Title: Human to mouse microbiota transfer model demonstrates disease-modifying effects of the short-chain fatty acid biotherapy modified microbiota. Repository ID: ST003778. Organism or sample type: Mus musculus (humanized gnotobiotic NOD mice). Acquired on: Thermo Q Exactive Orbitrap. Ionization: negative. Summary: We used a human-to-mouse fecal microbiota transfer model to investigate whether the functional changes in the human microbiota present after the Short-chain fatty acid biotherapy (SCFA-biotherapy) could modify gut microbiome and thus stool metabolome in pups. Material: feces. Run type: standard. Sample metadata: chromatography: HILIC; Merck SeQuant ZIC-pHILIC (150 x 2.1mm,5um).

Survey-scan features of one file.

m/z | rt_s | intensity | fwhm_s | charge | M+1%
108.9961 | 396 | 9.6e4 | 30 | - | -
138.9875 | 399 | 3.4e4 | 103 | - | -
110.0246 | 400 | 5.3e4 | 56 | - | -
91.0300 | 400 | 4.3e4 | 42 | - | -
434.1904 | 401 | 4.9e4 | 16 | - | -
113.0244 | 402 | 3.3e4 | 10 | - | -
233.1033 | 403 | 5.9e4 | 8 | - | -
204.1239 | 403 | 3.9e4 | 9 | - | -
131.0712 | 403 | 3.7e4 | 9 | - | -
162.9028 | 403 | 3.3e4 | 23 | - | -
125.0243 | 404 | 3.7e4 | 6 | - | -
143.0713 | 405 | 1.4e5 | 8 | - | -
159.1025 | 405 | 1.1e5 | 8 | - | -
130.9311 | 405 | 1.0e5 | 30 | - | -
344.0842 | 405 | 7.5e4 | 8 | - | -
346.1656 | 405 | 4.8e4 | 10 | - | -
135.0449 | 405 | 4.0e4 | 9 | - | -
302.0828 | 405 | 3.5e4 | 8 | - | -
281.0889 | 406 | 1.3e5 | 8 | - | -
177.0338 | 406 | 1.1e5 | 8 | - | -
157.0506 | 406 | 1.0e5 | 28 | - | -
238.1277 | 406 | 9.4e4 | 28 | - | -
226.1083 | 406 | 8.9e4 | 8 | - | -
231.0443 | 406 | 8.7e4 | 5 | - | -
137.0243 | 406 | 8.3e4 | 13 | - | -
325.1053 | 406 | 6.9e4 | 8 | - | -
170.0821 | 406 | 5.7e4 | 7 | - | -
145.9835 | 406 | 5.2e4 | 21 | - | -
188.9315 | 406 | 5.0e4 | 9 | - | -
143.0209 | 406 | 4.0e4 | 9 | - | -
269.2118 | 406 | 4.0e4 | 7 | - | -
334.8778 | 406 | 3.8e4 | 13 | - | -
185.0566 | 406 | 3.8e4 | 5 | - | -
111.0198 | 406 | 3.7e4 | 12 | - | -
104.9868 | 406 | 3.2e4 | 28 | - | -
220.1465 | 407 | 1.4e5 | 117 | - | -
171.0663 | 407 | 1.1e5 | 33 | - | -
417.9750 | 407 | 7.5e4 | 22 | - | -
205.1597 | 407 | 7.4e4 | 70 | - | -
344.8777 | 407 | 5.6e4 | 20 | - | -
